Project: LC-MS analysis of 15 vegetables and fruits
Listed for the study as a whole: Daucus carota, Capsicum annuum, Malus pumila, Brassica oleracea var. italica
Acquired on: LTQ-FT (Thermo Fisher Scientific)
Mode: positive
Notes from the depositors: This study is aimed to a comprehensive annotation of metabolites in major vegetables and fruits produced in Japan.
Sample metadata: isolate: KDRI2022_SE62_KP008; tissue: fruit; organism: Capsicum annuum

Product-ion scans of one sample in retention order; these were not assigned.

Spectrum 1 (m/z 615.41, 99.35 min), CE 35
221.14=4; 233.08=5; 260.72=3; 261.32=3; 265.25=3; 273.17=3; 287.20=5; 299.29=5; 301.21=4; 307.38=6; 308.34=3; 311.12=5; 357.09=3; 358.16=7; 359.10=5; 360.13=5; 389.17=4; 415.45=4; 429.34=14; 497.41=3; 521.24=3; 539.54=3; 555.46=4; 557.45=12; 579.37=4; 583.34=4; 597.37=100; 598.36=5

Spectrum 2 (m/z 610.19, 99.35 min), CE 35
221.06=6; 222.13=3; 223.07=3; 266.99=17; 267.96=8; 269.07=15; 281.07=9; 282.03=6; 283.08=6; 355.04=60; 356.01=50; 357.03=100; 373.09=5; 578.87=5

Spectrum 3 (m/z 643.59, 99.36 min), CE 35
308.31=10; 333.31=6; 335.39=100; 336.44=29; 383.42=4; 398.46=3; 523.33=5; 569.23=3; 594.23=3; 625.41=26; 626.06=7

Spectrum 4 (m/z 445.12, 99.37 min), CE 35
165.76=8; 192.93=5; 197.34=6; 235.12=4; 291.30=5; 296.99=3; 313.34=3; 322.30=3; 323.41=3; 333.39=4; 340.85=20; 357.10=4; 358.77=3; 368.43=3; 369.23=4; 371.08=9; 371.97=7; 399.39=5; 408.92=7; 409.57=4; 426.36=6; 427.42=33; 429.10=100

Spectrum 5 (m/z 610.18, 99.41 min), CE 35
221.08=8; 223.04=4; 266.95=21; 267.97=9; 269.09=15; 281.16=9; 282.09=7; 283.06=9; 305.37=3; 355.09=56; 356.03=56; 357.03=100; 370.84=3; 373.04=4; 417.06=5; 578.88=5

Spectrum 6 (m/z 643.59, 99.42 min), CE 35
265.31=4; 282.29=5; 308.23=8; 335.38=100; 336.41=40; 337.17=9; 355.33=3; 583.41=3; 597.53=4; 607.40=6; 625.20=11; 625.86=3

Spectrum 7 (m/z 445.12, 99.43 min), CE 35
191.03=11; 192.04=5; 193.07=7; 208.17=4; 232.11=6; 259.31=4; 286.94=3; 313.26=6; 315.28=5; 317.14=7; 340.96=22; 352.87=3; 357.16=8; 359.09=3; 368.56=4; 371.23=4; 372.28=4; 385.57=5; 409.28=3; 426.40=10; 427.22=30; 429.10=100; 444.83=3

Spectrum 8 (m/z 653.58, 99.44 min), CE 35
188.92=8; 200.98=21; 214.92=13; 218.89=16; 229.10=8; 247.21=6; 260.87=5; 266.98=5; 285.08=6; 299.24=9; 327.19=7; 333.20=15; 341.09=14; 345.05=5; 355.26=18; 356.87=10; 369.24=15; 371.32=10; 383.29=83; 384.39=13; 385.39=7; 389.31=46; 401.30=50; 403.21=9; 443.53=17; 445.40=6; 471.45=9; 473.08=8; 549.10=6; 583.33=6; 593.56=6; 595.37=8; 599.70=6; 620.69=5; 634.87=29; 635.57=100

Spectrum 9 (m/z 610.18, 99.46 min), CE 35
221.19=5; 223.14=3; 266.98=17; 267.98=9; 269.06=14; 281.09=10; 282.10=4; 283.12=11; 305.32=4; 355.03=61; 356.02=44; 357.16=100; 371.10=3; 372.41=4; 373.15=4; 579.02=5; 593.65=4

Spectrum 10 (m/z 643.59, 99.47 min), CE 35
192.18=3; 223.17=4; 311.58=4; 333.41=3; 335.42=100; 336.39=26; 337.40=7; 351.11=3; 356.25=4; 541.92=3; 555.35=3; 572.51=4; 583.33=3; 597.36=7; 600.59=3; 607.20=4; 625.21=17; 626.05=15; 626.73=7

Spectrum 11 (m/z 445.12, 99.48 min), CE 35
190.94=7; 192.01=6; 215.04=4; 269.26=4; 282.80=3; 312.39=5; 315.17=6; 333.15=5; 341.06=4; 348.63=3; 358.26=7; 371.08=6; 372.95=7; 377.45=4; 398.38=5; 399.31=9; 408.57=3; 421.48=9; 426.31=11; 427.20=12; 428.97=100

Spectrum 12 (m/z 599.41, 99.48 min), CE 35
181.13=5; 206.88=6; 209.12=10; 223.03=6; 233.12=7; 234.01=7; 247.21=10; 249.22=6; 259.15=7; 263.33=5; 268.35=6; 273.08=9; 285.18=6; 287.16=5; 299.24=6; 302.89=8; 359.21=7; 365.28=6; 373.33=10; 375.14=7; 377.35=18; 383.37=5; 391.14=9; 403.56=6; 413.44=13; 417.40=12; 431.32=24; 441.33=5; 459.55=7; 475.19=5; 482.33=7; 493.34=7; 499.53=7; 541.45=7; 563.45=8; 581.36=100

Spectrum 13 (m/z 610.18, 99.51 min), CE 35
221.09=6; 266.96=18; 281.11=8; 284.93=3; 355.01=100; 370.99=4

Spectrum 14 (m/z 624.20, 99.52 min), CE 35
218.93=7; 227.20=7; 241.13=9; 266.82=6; 269.41=5; 305.45=6; 325.17=7; 331.39=5; 335.09=6; 341.39=10; 342.16=10; 350.95=7; 355.09=64; 367.36=6; 368.25=9; 371.10=12; 413.13=6; 417.44=7; 423.09=8; 436.23=10; 523.95=7; 538.41=8; 549.47=9; 552.23=6; 553.38=11; 563.48=13; 564.26=12; 567.31=8; 569.47=6; 575.26=18; 580.09=6; 588.70=8; 592.64=9; 605.46=100; 606.41=28; 607.43=8

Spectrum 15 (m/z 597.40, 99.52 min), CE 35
197.02=7; 220.41=7; 221.19=11; 235.08=12; 246.99=10; 275.22=9; 285.27=7; 299.17=16; 300.68=9; 303.18=9; 311.20=7; 325.13=8; 351.27=7; 360.12=7; 363.53=7; 371.24=7; 377.32=9; 379.35=7; 383.40=11; 387.28=15; 391.16=23; 393.13=7; 403.47=9; 413.29=8; 417.35=9; 431.31=39; 439.34=9; 441.38=9; 459.36=13; 501.08=10; 541.32=17; 557.40=9; 563.42=22; 570.61=7; 580.75=24; 581.40=100

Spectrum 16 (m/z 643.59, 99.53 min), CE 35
209.16=5; 213.06=6; 267.21=5; 297.03=8; 308.35=9; 309.40=8; 310.60=6; 316.14=6; 327.40=4; 334.47=5; 335.43=44; 336.39=100; 337.38=32; 373.35=5; 377.33=6; 387.07=8; 433.54=7; 457.47=5; 458.98=19; 470.34=10; 473.23=5; 523.00=9; 536.30=5; 544.35=9; 553.94=5; 561.14=5; 562.96=20; 565.63=6; 585.40=8; 595.29=14; 599.18=4; 608.27=6; 609.13=8; 616.37=5; 626.19=40; 627.22=70

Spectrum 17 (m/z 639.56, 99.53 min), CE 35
249.09=3; 341.01=3; 369.17=10; 371.27=14; 387.30=4; 389.29=57; 391.10=3; 406.75=31; 425.25=3; 563.53=19; 581.41=46; 597.39=11; 603.37=5; 607.50=7; 611.56=22; 621.44=100; 622.61=6

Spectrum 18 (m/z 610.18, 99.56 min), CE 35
221.12=5; 266.99=21; 281.14=8; 284.97=3; 355.10=100; 370.92=5

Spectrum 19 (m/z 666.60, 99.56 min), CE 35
219.77=9; 270.13=9; 287.10=32; 333.21=8; 334.38=7; 358.03=12; 365.16=8; 399.34=7; 403.10=7; 406.39=17; 438.33=8; 449.05=12; 454.20=6; 457.84=8; 479.63=6; 535.15=27; 553.50=10; 554.96=13; 561.59=7; 581.08=12; 587.11=12; 595.81=11; 599.28=8; 605.25=10; 610.29=46; 617.03=10; 617.63=9; 620.43=11; 622.46=13; 630.25=18; 631.11=17; 634.36=8; 642.86=36; 647.98=14; 648.66=43; 649.36=100

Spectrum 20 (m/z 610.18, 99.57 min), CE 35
221.10=7; 222.03=3; 266.99=22; 267.97=13; 281.04=11; 282.10=7; 355.07=89; 356.00=100; 371.01=5; 371.99=3

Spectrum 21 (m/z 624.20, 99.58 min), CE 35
197.12=11; 267.13=30; 281.24=21; 283.31=11; 297.22=11; 299.07=11; 306.06=10; 327.26=12; 333.08=10; 339.20=18; 341.23=12; 355.05=100; 360.29=15; 361.39=13; 371.20=40; 389.19=11; 391.32=11; 403.41=10; 407.11=9; 461.43=11; 511.49=14; 518.19=17; 524.99=13; 543.31=12; 549.40=10; 557.79=13; 564.48=15; 567.37=19; 568.39=14; 578.59=19; 579.39=12; 587.90=26; 589.13=17; 591.47=19; 605.48=73; 606.44=66

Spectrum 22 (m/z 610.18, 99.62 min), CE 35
221.06=5; 267.02=19; 281.03=10; 285.01=3; 355.02=100; 370.96=5

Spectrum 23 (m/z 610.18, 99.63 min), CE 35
221.08=4; 222.09=4; 266.98=21; 268.06=12; 281.04=8; 282.07=7; 284.89=3; 355.06=100; 356.11=89; 371.05=3; 372.06=5; 577.97=3

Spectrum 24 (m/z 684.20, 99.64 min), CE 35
324.95=6; 341.06=56; 355.16=21; 358.63=7; 429.08=100; 625.44=3; 643.02=4

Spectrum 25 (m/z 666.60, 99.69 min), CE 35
202.15=8; 212.80=6; 287.12=54; 296.05=6; 309.31=10; 311.37=20; 319.22=17; 348.57=5; 355.02=10; 356.03=15; 358.35=11; 382.37=7; 412.37=10; 417.54=8; 422.42=10; 452.62=7; 490.04=11; 509.65=5; 535.27=59; 537.99=11; 577.64=9; 580.38=5; 581.75=15; 595.71=9; 599.48=8; 603.39=11; 609.35=6; 610.43=12; 613.56=7; 616.93=13; 620.27=14; 624.86=8; 630.58=8; 632.43=7; 648.03=66; 649.24=100

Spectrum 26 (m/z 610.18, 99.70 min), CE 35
221.07=8; 267.00=21; 268.06=15; 281.09=9; 282.10=7; 355.06=88; 356.02=100; 370.92=5; 372.05=5

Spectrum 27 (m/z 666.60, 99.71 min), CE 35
193.08=8; 253.01=8; 261.01=6; 287.15=89; 288.17=24; 312.27=12; 315.31=8; 351.04=8; 354.98=8; 376.35=11; 389.23=9; 395.07=12; 401.12=13; 409.45=6; 415.13=12; 417.57=9; 429.13=40; 463.71=8; 485.36=7; 503.35=10; 520.47=6; 521.23=6; 535.12=44; 536.23=8; 553.21=10; 579.33=9; 581.55=9; 592.93=6; 607.51=14; 611.46=19; 625.81=6; 631.49=8; 633.32=8; 648.82=28; 649.57=100; 650.66=10

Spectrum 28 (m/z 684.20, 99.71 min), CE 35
266.95=5; 324.95=8; 341.07=58; 355.09=18; 358.56=6; 429.05=100; 625.42=5

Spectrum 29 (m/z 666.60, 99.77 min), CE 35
188.95=8; 279.28=14; 287.12=71; 288.13=8; 311.54=7; 337.34=7; 340.66=11; 355.00=7; 359.28=6; 372.80=13; 385.31=7; 387.13=22; 389.05=8; 393.29=10; 409.38=7; 411.36=8; 417.42=10; 427.06=17; 428.94=86; 436.47=8; 445.25=32; 457.40=11; 459.47=6; 465.30=10; 491.23=10; 535.11=52; 582.60=7; 593.06=13; 609.68=8; 620.34=7; 621.23=9; 632.58=6; 634.85=14; 639.66=6; 649.49=100; 650.47=11

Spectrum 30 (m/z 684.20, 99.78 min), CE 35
267.02=5; 281.07=3; 325.07=8; 340.96=49; 355.05=19; 358.52=7; 428.98=100; 445.02=3; 625.41=5

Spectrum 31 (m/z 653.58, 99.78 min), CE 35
186.84=6; 190.97=9; 200.96=19; 205.00=5; 215.05=16; 218.98=6; 232.92=8; 243.08=10; 265.13=12; 287.40=5; 313.18=7; 319.28=5; 320.92=4; 323.23=6; 327.13=7; 351.17=7; 355.36=11; 369.28=14; 370.73=6; 371.34=14; 373.32=5; 383.39=72; 386.76=5; 389.25=20; 401.21=15; 403.39=7; 406.78=7; 431.26=7; 439.44=9; 443.39=5; 471.42=7; 565.07=7; 599.52=6; 607.42=5; 623.52=5; 635.37=100

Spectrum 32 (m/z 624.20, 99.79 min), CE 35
238.92=6; 255.07=7; 267.10=53; 281.08=14; 283.11=12; 309.55=10; 339.97=8; 341.23=10; 355.05=85; 369.30=7; 371.26=32; 433.34=7; 436.28=6; 478.21=9; 487.21=9; 491.35=9; 498.18=9; 541.33=8; 547.30=7; 549.54=21; 550.48=11; 553.39=7; 557.45=10; 563.44=36; 566.25=7; 568.25=30; 575.64=23; 578.41=10; 588.31=6; 590.07=7; 592.68=6; 593.44=26; 605.67=100; 606.63=8; 607.46=17; 615.19=16

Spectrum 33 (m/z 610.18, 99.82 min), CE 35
221.02=7; 266.99=23; 267.98=12; 269.09=13; 281.02=10; 282.04=6; 283.07=5; 355.07=79; 356.09=78; 357.06=100; 372.07=3; 372.97=4; 578.89=4; 593.74=4

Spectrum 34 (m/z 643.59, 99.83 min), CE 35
282.28=4; 308.28=5; 313.48=3; 318.75=5; 334.53=3; 335.40=100; 336.44=34; 337.39=8; 339.06=3; 355.49=4; 371.18=3; 409.17=3; 461.15=3; 511.24=4; 513.34=4; 551.52=4; 555.31=4; 583.32=15; 598.24=5; 607.72=4; 611.37=3; 624.49=4; 625.43=19; 627.61=5; 639.80=3

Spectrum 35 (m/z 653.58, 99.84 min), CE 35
186.99=10; 201.06=21; 215.02=20; 219.15=6; 265.32=14; 319.32=8; 327.25=7; 331.41=5; 333.19=8; 341.12=6; 351.10=6; 355.27=24; 356.06=6; 359.11=5; 369.22=13; 371.19=7; 383.26=59; 389.35=21; 391.24=5; 401.20=20; 402.82=5; 406.41=17; 407.11=9; 418.92=7; 429.31=8; 431.32=9; 439.01=6; 443.63=13; 471.49=7; 549.17=7; 599.35=7; 604.64=5; 625.61=5; 634.81=11; 635.58=100; 636.27=7

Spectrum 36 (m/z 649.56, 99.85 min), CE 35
245.37=13; 263.18=4; 309.29=5; 310.80=3; 319.25=3; 323.29=7; 327.09=3; 341.34=8; 351.13=15; 355.14=5; 356.18=4; 369.32=40; 397.30=5; 449.49=5; 485.15=3; 543.17=3; 561.40=3; 575.52=100; 591.48=5; 592.61=4; 593.36=28; 613.47=9; 614.58=6; 631.31=14; 632.55=7

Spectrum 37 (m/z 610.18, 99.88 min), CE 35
220.98=9; 221.98=3; 223.09=4; 266.92=22; 267.98=10; 269.08=17; 280.99=11; 282.01=7; 283.11=6; 284.92=4; 355.05=85; 356.08=77; 357.04=100; 370.94=4; 372.07=4; 372.97=4; 578.97=6; 593.31=3; 594.46=4

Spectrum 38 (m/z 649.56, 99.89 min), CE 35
245.33=7; 263.24=8; 311.28=7; 319.35=5; 323.24=8; 341.16=3; 351.37=17; 369.23=36; 575.58=100; 593.20=33; 613.69=4; 630.49=4; 631.40=19; 632.59=3

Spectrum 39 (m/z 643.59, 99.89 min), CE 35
222.99=3; 308.44=11; 335.33=100; 336.35=24; 393.50=4; 411.22=7; 430.09=4; 607.40=5; 625.28=16; 643.63=5

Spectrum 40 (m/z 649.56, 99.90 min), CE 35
197.04=5; 211.32=4; 245.32=8; 246.23=12; 263.15=7; 264.33=8; 268.07=4; 298.26=5; 300.98=5; 309.40=8; 310.16=5; 311.39=6; 320.48=4; 323.20=6; 330.41=10; 341.31=8; 351.36=14; 352.23=4; 366.54=6; 369.23=37; 370.39=27; 404.37=6; 463.61=6; 527.69=4; 575.75=87; 576.63=100; 586.14=5; 592.92=22; 594.03=46; 594.68=8; 605.03=6; 614.54=14; 619.79=5; 631.71=5; 632.55=75; 633.36=25
